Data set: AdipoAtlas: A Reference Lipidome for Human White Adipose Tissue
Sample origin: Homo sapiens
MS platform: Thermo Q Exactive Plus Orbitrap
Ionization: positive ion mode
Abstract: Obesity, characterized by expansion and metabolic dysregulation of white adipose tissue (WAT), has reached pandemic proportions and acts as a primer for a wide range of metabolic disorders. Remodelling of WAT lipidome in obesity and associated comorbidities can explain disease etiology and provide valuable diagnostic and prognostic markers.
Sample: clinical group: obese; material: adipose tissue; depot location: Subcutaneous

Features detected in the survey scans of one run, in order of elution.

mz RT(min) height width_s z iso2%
206.140 14.81 6.1e5 2 - -
208.156 14.81 4.4e5 2 - -
181.145 14.81 3.2e5 2 - -
221.151 14.81 2.9e5 2 - -
154.117 14.81 2.8e5 2 - -
154.134 14.81 2.4e5 3 - -
218.010 14.83 7.4e5 11 1 -
162.112 14.84 6.9e5 30 - -
198.997 14.87 2.5e5 8 - -
158.978 14.88 8.1e5 4 - -
162.112 14.88 6.9e5 3 - -
206.140 14.89 4.8e5 6 - -
165.114 14.90 1.4e6 3 - -
190.109 14.90 1.3e6 6 - -
192.124 14.90 1.1e6 10 - -
204.124 14.90 6.5e5 6 - -
215.104 14.90 2.8e5 4 - -
214.095 14.92 4.5e5 7 - -
165.077 14.93 1.1e6 4 - -
218.010 14.93 6.9e5 5 - -
156.077 14.93 5.1e5 2 - -
165.114 14.94 1.5e6 2 - -
177.055 14.96 1.1e6 202 - -
223.096 14.96 5.9e5 9 - -
165.114 14.98 1.9e6 2 - -
